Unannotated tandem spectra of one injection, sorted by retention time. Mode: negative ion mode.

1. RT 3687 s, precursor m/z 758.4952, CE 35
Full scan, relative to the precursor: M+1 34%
dominant, >25%: 671.4495
intermediate, 5-25%: 391.2596 / 409.3167 / 415.2756 / 417.0684 / 749.4366
minor, <5%: 711.9998

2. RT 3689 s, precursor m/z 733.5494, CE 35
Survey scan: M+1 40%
dominant, >25%: 673.6056

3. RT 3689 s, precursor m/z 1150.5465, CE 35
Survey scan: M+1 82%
dominant, >25%: 1132.5006
intermediate, 5-25%: 1050.5933 / 1114.7070

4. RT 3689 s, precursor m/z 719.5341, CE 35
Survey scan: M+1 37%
dominant, >25%: 659.5746
minor, <5%: 281.1737 / 282.2965 / 660.1880

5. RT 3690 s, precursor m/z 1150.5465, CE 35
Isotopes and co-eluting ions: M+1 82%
dominant, >25%: 1132.5176 / 1133.5801
intermediate, 5-25%: 1050.8320 / 1114.3346 / 1115.4620
minor, <5%: 733.5036 / 968.4294 / 1051.7435

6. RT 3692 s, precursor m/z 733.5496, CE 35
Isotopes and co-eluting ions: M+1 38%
dominant, >25%: 673.6540
minor, <5%: 646.3915

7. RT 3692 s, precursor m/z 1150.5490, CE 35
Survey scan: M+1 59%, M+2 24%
dominant, >25%: 1132.5549
intermediate, 5-25%: 1050.5182
minor, <5%: 733.4844 / 967.5686 / 1113.9607 / 1114.6215

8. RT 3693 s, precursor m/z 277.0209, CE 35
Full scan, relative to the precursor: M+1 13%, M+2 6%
dominant, >25%: 197.0500
intermediate, 5-25%: 258.1925

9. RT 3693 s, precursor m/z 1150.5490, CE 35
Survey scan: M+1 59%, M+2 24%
dominant, >25%: 1132.4946 / 1133.5334
intermediate, 5-25%: 1050.7983 / 1114.8021 / 1115.6251
minor, <5%: 373.9151 / 428.4474 / 734.4374 / 757.0447 / 774.7834 / 967.1268 / 968.0929 / 1051.6930 / 1129.3901

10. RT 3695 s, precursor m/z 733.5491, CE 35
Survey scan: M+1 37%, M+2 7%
dominant, >25%: 673.6964

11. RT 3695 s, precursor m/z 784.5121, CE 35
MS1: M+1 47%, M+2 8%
dominant, >25%: 697.4074
intermediate, 5-25%: 281.3167 / 415.3498 / 417.4166
minor, <5%: 419.4933 / 435.4078 / 684.0757 / 734.8995

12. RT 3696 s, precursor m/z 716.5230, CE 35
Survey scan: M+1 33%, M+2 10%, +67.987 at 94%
dominant, >25%: 281.2728
minor, <5%: 253.1645 / 419.0291 / 452.3630 / 478.5097 / 480.1215 / 603.1799 / 643.6122 / 672.3354

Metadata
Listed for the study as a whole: food metagenome, blank sample
MS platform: LTQ-FT (Thermo Fisher Scientific)
This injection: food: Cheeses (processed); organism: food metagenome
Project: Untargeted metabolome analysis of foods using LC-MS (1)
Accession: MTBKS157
